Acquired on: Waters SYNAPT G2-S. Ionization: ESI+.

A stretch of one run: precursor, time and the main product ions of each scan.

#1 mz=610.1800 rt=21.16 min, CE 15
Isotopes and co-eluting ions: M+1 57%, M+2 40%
strong (>30%): 355.068 266.998 221.083 281.050
medium (5-30%): 356.068 147.066 400.981 326.965 268.000 265.020 400.991 222.084 282.050 415.035 473.332 473.349 384.949 285.007 268.999 402.972 577.132 357.062 283.049 357.073 207.029 401.984 358.066
weak (<5%): 149.043

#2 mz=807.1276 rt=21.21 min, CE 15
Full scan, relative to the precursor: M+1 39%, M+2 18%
strong (>30%): 807.125
weak (<5%): 193.048 803.332 320.155 339.135 508.275 618.371 197.071 138.924 690.435 537.490 756.418 121.924 246.736 425.803 229.116 396.195 484.586 560.481 385.095 741.245 149.024 137.923 338.131 460.706 702.083 774.159 292.808

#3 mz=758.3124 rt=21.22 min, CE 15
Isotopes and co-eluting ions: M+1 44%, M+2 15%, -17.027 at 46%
strong (>30%): 281.050 741.286 193.049 149.024 301.142 341.016
medium (5-30%): 221.085 147.066 282.051 467.166 742.289 207.032 341.064 415.035 355.068 109.101 266.996 302.146 257.115 326.969 429.085 503.106 326.960 504.107 723.278 221.079 343.012 148.067

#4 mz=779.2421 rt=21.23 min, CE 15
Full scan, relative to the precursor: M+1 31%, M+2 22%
strong (>30%): 779.246
medium (5-30%): 207.065 149.022 702.699 430.091 442.719 621.162 697.171 193.047
weak (<5%): 681.196 357.978 555.215 702.571 355.064 644.162 163.036 359.294 157.086 281.096 773.753 478.381 694.095 215.110 584.659 777.338 319.157 672.313 697.156

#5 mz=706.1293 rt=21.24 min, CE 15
strong (>30%): 706.129 149.024 193.051
medium (5-30%): 237.077 207.067 385.093 163.039 207.059 237.081 399.101 652.059 121.027 341.065 385.084 665.829 703.993 671.972 579.128 511.192
weak (<5%): 616.558 585.330 150.028 673.224 149.132 289.063 106.073 551.502 577.127

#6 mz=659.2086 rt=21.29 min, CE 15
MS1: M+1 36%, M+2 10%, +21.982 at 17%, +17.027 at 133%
strong (>30%): 149.023 659.210 193.049
medium (5-30%): 121.029 533.109 341.060 109.101 385.097 385.089 194.052 341.070
weak (<5%): 150.025 301.136 257.112 237.074 385.082 342.066 467.162 429.108 342.058 258.114 641.192 301.151 325.075

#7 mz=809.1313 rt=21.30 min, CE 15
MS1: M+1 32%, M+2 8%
strong (>30%): 809.133
medium (5-30%): 237.075 149.025 193.052 283.261 535.459 112.896 807.137 193.043 215.032 537.483 782.462 224.208 372.653 805.168 353.748
weak (<5%): 314.832 178.096 266.150 793.768 792.271 347.165 319.151 477.921 512.200 615.212 694.526 171.044

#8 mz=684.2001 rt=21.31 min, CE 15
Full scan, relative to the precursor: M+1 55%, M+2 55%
strong (>30%): 341.017 355.067 221.085 267.000
medium (5-30%): 207.032 342.018 147.065 281.048 343.015 429.092 429.080 400.982 324.984 430.087 684.203 356.068 208.032 149.045 281.056 222.084 282.054 431.077 295.098 431.090
weak (<5%): 357.062 109.102 401.983 268.003

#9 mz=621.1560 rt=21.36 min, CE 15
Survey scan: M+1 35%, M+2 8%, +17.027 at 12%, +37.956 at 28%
strong (>30%): 149.023 621.158 193.049 577.131
medium (5-30%): 121.029 385.091 578.132 341.064 237.075 385.083 150.027 342.067 194.052 386.089 175.038
weak (<5%): 139.039 429.112 219.067 325.074 221.089 173.020 369.093 411.105 194.060 579.137

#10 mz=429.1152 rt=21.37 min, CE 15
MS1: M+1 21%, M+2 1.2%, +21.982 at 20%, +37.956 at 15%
strong (>30%): 149.024 193.049 429.116 341.064
medium (5-30%): 385.085 237.076 121.030 385.094 386.095 313.069 194.055 311.295 238.077 150.028
weak (<5%): 147.067 342.072 325.328 177.055 387.092 297.035 238.086 103.018 342.063 298.040

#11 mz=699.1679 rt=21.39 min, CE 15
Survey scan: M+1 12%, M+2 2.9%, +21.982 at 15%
strong (>30%): 193.049 149.024 237.080 699.166 577.123 577.140 561.373 385.085 533.100
medium (5-30%): 281.102 538.497 665.180 467.173 341.066 578.702 621.158 123.942 341.060 511.195 697.280 175.033 237.069 273.140 666.231 355.073 633.885 523.274 114.894

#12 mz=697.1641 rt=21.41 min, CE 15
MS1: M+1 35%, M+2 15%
strong (>30%): 697.164
medium (5-30%): 311.291 429.116 311.297 193.049 439.278 149.942 440.698 436.344 457.932 672.331 573.090 116.158 140.120 169.043 251.057 302.241 454.868 573.526 158.196 232.934 336.343 422.209 120.911 282.278 307.082 308.770 349.195

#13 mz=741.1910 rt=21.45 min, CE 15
strong (>30%): 193.049 149.025 149.021 341.064 301.144 121.027 109.101
medium (5-30%): 741.193 467.166 237.076 194.051 405.132 341.056 468.172 221.098 449.160 666.220 178.059 301.135 227.198 238.079 264.757 341.016 257.119 325.071 657.846 729.362 423.141

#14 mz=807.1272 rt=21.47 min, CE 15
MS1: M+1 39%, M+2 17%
strong (>30%): 807.124
weak (<5%): 676.360 149.024 109.102 438.906 156.799 453.971 121.027 239.762 322.381 301.139 580.734 780.583 759.314 301.149 520.987 305.373 599.586 200.819 233.902 264.101 612.651 729.067 379.239 199.061 287.857 419.047 669.666

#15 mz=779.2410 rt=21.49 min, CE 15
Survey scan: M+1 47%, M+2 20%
strong (>30%): 779.239
medium (5-30%): 105.070
weak (<5%): 523.466 207.064 511.189 149.023 355.085 228.206 696.226 774.014 215.028 465.925 257.115 763.376 750.183 754.044 193.049 149.108 726.206 747.289 479.735 205.165 634.172 652.774 599.817 753.612 114.893 314.231

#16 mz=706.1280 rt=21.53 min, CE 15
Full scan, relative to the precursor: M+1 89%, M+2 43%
strong (>30%): 706.125
medium (5-30%): 149.024 237.073 193.049 207.067 511.197 163.039 579.137 673.231 527.002
weak (<5%): 542.301 284.145 319.155 566.117 342.066 704.235 389.903 645.226 109.099 429.126 277.109 653.042 481.182 651.069 194.050 451.844 474.151 673.212

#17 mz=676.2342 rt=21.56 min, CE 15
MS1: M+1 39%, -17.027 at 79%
strong (>30%): 659.208 149.023 193.049 385.090 660.211 301.142 341.064
medium (5-30%): 641.198 257.118 386.093 533.107 109.101 493.181 121.029 661.213 660.225 660.198 342.066 239.106 194.053 150.026
weak (<5%): 534.111 302.146 642.196 258.117 533.095 325.065 534.098

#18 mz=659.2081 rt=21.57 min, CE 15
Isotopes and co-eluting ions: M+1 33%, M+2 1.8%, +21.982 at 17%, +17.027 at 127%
strong (>30%): 149.023 193.049 659.207
medium (5-30%): 121.029 341.070 109.102 341.061 150.025 194.053 385.097 257.116 385.086
weak (<5%): 139.039 533.100 301.146 493.180 301.137 237.072 386.093 533.114 237.078 313.069 534.101 493.192

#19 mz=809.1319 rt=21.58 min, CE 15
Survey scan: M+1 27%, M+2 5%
strong (>30%): 809.139 809.121 193.048 237.079 149.020 807.124
medium (5-30%): 193.054 227.197 325.072 609.555 235.063 237.072 385.085 114.896 577.125 150.030 243.916 114.968 232.917 539.214 597.461 507.662 625.363 626.506 173.131 149.134 539.156 773.130

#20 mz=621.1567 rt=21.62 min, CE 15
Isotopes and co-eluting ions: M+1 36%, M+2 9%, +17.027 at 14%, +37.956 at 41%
strong (>30%): 149.023 621.158 193.050 577.130
medium (5-30%): 121.028 578.134 385.090 237.074 429.115 341.069 341.060 194.052 325.069
weak (<5%): 150.028 411.111 150.023 219.063 579.130 386.096 112.896 237.082 579.140

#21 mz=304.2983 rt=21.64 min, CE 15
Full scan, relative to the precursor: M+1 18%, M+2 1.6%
strong (>30%): 212.237 304.298
medium (5-30%): 272.164 213.237 213.248 191.005 266.999 290.172 134.099 248.263 285.182
weak (<5%): 262.180 247.002 265.014 159.094 249.102 101.105 155.116 146.086 249.129 298.793 230.161 274.138 206.995 218.761 165.065 173.115 248.006

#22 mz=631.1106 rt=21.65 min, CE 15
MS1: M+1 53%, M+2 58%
strong (>30%): 631.111
medium (5-30%): 408.381
weak (<5%): 207.065 237.079 596.428 237.069 135.044 109.915 149.027 593.032 163.036 329.226 492.330 622.529 236.148 255.159 283.262 249.234 551.327 267.198 207.059 555.917 147.090 298.216 291.170 390.038 350.663 381.041

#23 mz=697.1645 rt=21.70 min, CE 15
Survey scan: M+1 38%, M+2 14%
strong (>30%): 697.163
medium (5-30%): 311.293 137.945 237.072 178.840 311.287 194.868 390.740 546.040 438.855 494.558 425.514 517.902 117.089 225.840 282.289 270.824 463.705 544.701 411.751 561.369 222.211 101.021 507.128 596.925 615.044 577.111 152.105

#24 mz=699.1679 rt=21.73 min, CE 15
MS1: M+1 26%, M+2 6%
strong (>30%): 149.022 193.049 577.133 699.176 237.070 699.159 385.089
medium (5-30%): 121.026 257.117 136.088 266.997 238.075 112.897 386.098 300.161 312.299 341.058 286.279 311.297 446.332 341.023 401.270 562.370 578.126 354.199 533.099 591.092 639.102

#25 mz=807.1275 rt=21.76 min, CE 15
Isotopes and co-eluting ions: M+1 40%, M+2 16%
strong (>30%): 807.127
weak (<5%): 149.023 751.220 521.728 523.075 783.359 213.091 237.076 698.164 528.498 319.265 574.479 193.053 783.860 161.186 291.761 341.063 367.041 423.012 759.485 786.340 348.773 667.690 319.237 521.454 683.755 236.191 648.674

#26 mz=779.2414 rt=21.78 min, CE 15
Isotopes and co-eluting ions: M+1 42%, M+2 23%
strong (>30%): 779.241
medium (5-30%): 207.066 727.026 149.022
weak (<5%): 574.876 542.486 634.277 660.225 176.989 758.209 765.750 659.207 482.387 491.264 317.132 438.014 592.916 653.163 682.191 747.808 626.573 251.090 551.292 408.678 683.575 749.750 665.305 720.664

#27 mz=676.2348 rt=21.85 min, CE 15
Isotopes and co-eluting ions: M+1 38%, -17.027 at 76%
strong (>30%): 149.023 193.049 659.207 385.091 660.212 341.064
medium (5-30%): 301.141 121.029 533.104 302.146 257.118 493.185 641.199 386.093 642.201 109.101 661.217 194.053 150.027
weak (<5%): 534.110 239.105 194.057 493.171 297.040 661.202 494.185 342.073 343.068

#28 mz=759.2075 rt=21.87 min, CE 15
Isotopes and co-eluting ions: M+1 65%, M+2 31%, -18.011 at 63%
strong (>30%): 281.051 341.015 193.049 149.023 282.051 741.281
medium (5-30%): 301.140 742.286 221.083 266.996 207.032 342.018 759.210 355.067 301.147 147.063 341.066 415.033 467.169 504.102 741.301 147.068 194.053 257.117 327.966 283.043 429.088 121.028

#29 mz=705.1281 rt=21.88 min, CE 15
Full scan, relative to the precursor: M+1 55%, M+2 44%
strong (>30%): 705.129
medium (5-30%): 149.024 193.051 121.029 112.896 207.068
weak (<5%): 578.125 237.076 385.084 578.136 163.040 238.078 386.094 109.103 385.093 194.048 673.228 193.045 703.237 341.071 594.196 662.565 579.128 150.030 313.067 577.131 520.612 342.072

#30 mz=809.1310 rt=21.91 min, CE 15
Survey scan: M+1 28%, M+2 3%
strong (>30%): 809.132
medium (5-30%): 149.023 237.080 193.051 274.923 237.071
weak (<5%): 149.028 656.495 659.076 306.285 680.480 698.605 784.588 794.817 112.897 624.689 762.418 750.106 193.044 630.448 737.165 153.066 227.062 284.094 790.656 522.675 669.246 714.423

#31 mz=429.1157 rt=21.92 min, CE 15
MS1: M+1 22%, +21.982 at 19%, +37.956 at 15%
strong (>30%): 149.024 193.049 385.090 429.114 341.063
medium (5-30%): 237.075 121.029 150.025 386.096 311.294
weak (<5%): 194.051 342.066 313.070 314.065 238.080 386.086 281.105

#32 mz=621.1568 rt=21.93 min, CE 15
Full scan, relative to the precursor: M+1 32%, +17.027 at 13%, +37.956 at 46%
strong (>30%): 149.023 621.156 193.049 577.131
medium (5-30%): 121.029 341.065 237.076 385.086 385.095 578.136 150.025 194.052 175.040 429.110
weak (<5%): 387.098 325.072 429.123 238.079 342.065 386.091 139.037 579.140 578.122 533.106 103.019 266.267 119.049 579.150

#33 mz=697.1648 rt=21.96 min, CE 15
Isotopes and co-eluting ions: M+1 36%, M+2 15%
strong (>30%): 697.162
medium (5-30%): 311.294 193.049 561.364 263.299 290.892 429.127 479.338 237.077 694.032 386.783 385.084 178.962 651.956 120.123 687.405 561.381 394.797 149.023 112.896 646.994 311.805 521.055 117.148 191.924 421.260 641.130 250.997

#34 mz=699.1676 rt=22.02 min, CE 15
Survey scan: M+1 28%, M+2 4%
strong (>30%): 193.049 237.073 699.166 577.139 429.116 385.090 577.128 149.025
medium (5-30%): 121.029 533.108 281.095 473.139 561.389 317.997 562.377 643.136 313.306 696.521 275.126 585.098 318.143 123.943 584.775 615.079 400.356 122.031 319.154 684.204

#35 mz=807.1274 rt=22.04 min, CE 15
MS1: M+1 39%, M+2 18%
strong (>30%): 807.127
weak (<5%): 149.023 551.514 535.476 171.846 496.816 301.142 207.957 640.506 517.452 579.361 795.667 549.483 707.050 673.888 126.080 448.923 790.248 190.047 632.680 706.097 805.516 193.050 770.678 109.102 163.163 519.623 575.243

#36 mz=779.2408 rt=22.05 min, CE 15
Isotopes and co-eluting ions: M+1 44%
strong (>30%): 779.240
medium (5-30%): 207.063 163.038
weak (<5%): 109.102 373.274 236.154 193.049 324.055 567.076 704.544 377.062 766.893 757.440 387.091 573.986 581.204 194.051 207.114 699.362 772.132 105.030 561.595 704.188 766.957 337.014 349.175 373.238 475.818

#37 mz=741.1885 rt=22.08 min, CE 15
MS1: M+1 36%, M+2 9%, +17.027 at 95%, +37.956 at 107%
strong (>30%): 741.192 149.023 193.049 341.062
medium (5-30%): 109.100 423.140 109.104 194.051 301.138 319.156 281.053 405.132 605.419 734.443 289.786 467.180 239.105 561.898 725.831 283.270 643.773 297.041 730.225 177.054 257.114 150.030 603.446 702.006

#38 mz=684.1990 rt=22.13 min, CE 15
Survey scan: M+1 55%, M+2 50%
strong (>30%): 341.016 221.083 207.032 355.069 342.017
medium (5-30%): 429.084 343.014 267.002 431.081 266.995 147.067 429.095 281.048 430.092 222.084 356.069 400.987 684.204 324.985 430.079 282.051 325.985 109.102 357.067 577.133 193.049 283.047
weak (<5%): 344.017

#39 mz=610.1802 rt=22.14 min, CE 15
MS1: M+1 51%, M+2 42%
strong (>30%): 355.069 266.999 281.051 221.083 147.065
medium (5-30%): 356.071 267.998 357.070 400.983 326.963 222.084 149.044 269.000 282.050 265.018 415.034 207.033 283.050 400.974 401.982 250.969
weak (<5%): 268.988 149.024 148.068 473.337 357.060 610.176 341.058

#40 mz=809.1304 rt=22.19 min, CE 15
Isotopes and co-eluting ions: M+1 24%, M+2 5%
strong (>30%): 809.132
medium (5-30%): 193.048 537.488 807.118 428.882 671.532 341.063
weak (<5%): 149.023 643.628 237.077 526.304 712.403 793.565 257.110 215.030 564.508 807.297 429.109 640.897 649.907 369.292 526.284 669.289 715.586 807.139 207.066 429.801 748.594

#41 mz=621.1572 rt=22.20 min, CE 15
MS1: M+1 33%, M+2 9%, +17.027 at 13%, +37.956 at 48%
strong (>30%): 149.024 621.157 193.049 577.131
medium (5-30%): 385.092 578.137 121.029 237.074 341.063 429.112 386.095
weak (<5%): 579.139 175.040 147.045 150.026 194.053 237.081 369.097 325.074 342.073 219.067 177.055 411.100

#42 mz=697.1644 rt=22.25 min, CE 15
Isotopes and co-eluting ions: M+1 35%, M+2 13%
strong (>30%): 697.169
medium (5-30%): 311.295 193.050 202.772 285.088 123.945 290.273 544.359 149.025 237.071 376.383 456.073 629.141 242.810 195.123 235.842 610.733 237.078
weak (<5%): 504.916 561.364 434.094 458.143 164.823 581.600 191.090 225.864 472.102 180.872

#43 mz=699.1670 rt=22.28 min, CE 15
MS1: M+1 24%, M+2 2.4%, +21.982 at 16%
strong (>30%): 193.049 577.124 385.095 149.024 699.167
medium (5-30%): 121.029 341.069 561.390 109.103 427.708 567.284 257.119 359.754 659.205 237.077 270.058 623.410 313.074 621.162 149.060 112.896 545.587 561.375 338.211 643.133 429.109 365.699 599.967

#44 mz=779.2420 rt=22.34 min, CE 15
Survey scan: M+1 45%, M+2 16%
strong (>30%): 779.238
medium (5-30%): 149.025
weak (<5%): 163.039 207.062 272.170 207.068 484.022 606.473 281.102 193.054 764.735 741.891 270.221 668.697 491.045 641.192 777.442 747.266 236.149 650.255 237.079 429.112 229.139 392.653 695.447 579.271 477.272 139.916

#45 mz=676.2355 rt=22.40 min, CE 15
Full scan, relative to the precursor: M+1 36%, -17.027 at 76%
strong (>30%): 149.023 659.208 193.049 385.089 341.064 660.212 301.143
medium (5-30%): 109.102 121.029 194.052 257.116 533.100 386.092 641.199 493.183 302.146 342.066 533.112 642.201
weak (<5%): 150.027 661.209 534.104 661.221 325.074 449.155

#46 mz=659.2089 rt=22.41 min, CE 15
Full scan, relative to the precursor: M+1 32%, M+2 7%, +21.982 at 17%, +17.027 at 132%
strong (>30%): 149.023 193.049 659.210
medium (5-30%): 341.064 121.029 385.088 150.028 109.102 237.076
weak (<5%): 342.068 194.051 301.142 533.111 386.089 534.110 139.038 257.121 325.069 385.098 493.187 257.113

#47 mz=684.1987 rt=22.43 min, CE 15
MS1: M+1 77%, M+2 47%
strong (>30%): 341.017 429.087 342.016 355.068 266.998 221.084
medium (5-30%): 281.051 207.032 343.012 147.066 430.087 324.985 356.069 400.982 343.019 148.066 222.087 208.033 401.986 344.016 282.052 431.086 325.986 149.047 149.024 577.127 225.044
weak (<5%): 684.193

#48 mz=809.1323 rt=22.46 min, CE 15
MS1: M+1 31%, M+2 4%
strong (>30%): 809.135
medium (5-30%): 538.485 193.049 807.111 149.024 112.898 207.064
weak (<5%): 535.471 754.133 236.921 149.058 213.126 405.101 607.263 385.088 399.118 629.628 687.214 399.102 653.810 807.130 786.149 319.153 644.511 711.126 110.093 317.138 487.232

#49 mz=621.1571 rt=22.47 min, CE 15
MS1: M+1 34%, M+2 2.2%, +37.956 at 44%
strong (>30%): 149.023 621.159 193.049 577.134
medium (5-30%): 385.091 578.138 341.066 121.027 237.076 150.027 194.054 121.031 429.113 325.066
weak (<5%): 411.105 386.090 139.040 297.043 533.115 342.068 147.046 122.031 430.119 175.039 455.137

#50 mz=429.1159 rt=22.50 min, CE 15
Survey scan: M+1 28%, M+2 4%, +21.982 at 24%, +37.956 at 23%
strong (>30%): 149.023 193.049 341.064 385.090 237.074
medium (5-30%): 429.111 429.121 121.029 386.094 313.065 311.293 150.027 238.080 342.066 194.054 194.049
weak (<5%): 103.019 325.330 326.965 269.039 238.071 297.033 341.015 281.102 314.078

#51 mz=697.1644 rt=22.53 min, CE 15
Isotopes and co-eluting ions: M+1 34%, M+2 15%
strong (>30%): 697.164
medium (5-30%): 443.022 311.293 237.072 577.123 193.050 561.383 352.055 561.949 366.772 578.637 646.219 123.940 130.908 355.061 395.373 579.211 605.388 362.875 611.987 677.028 257.927 319.947 607.156 615.081 269.247 283.829 425.178
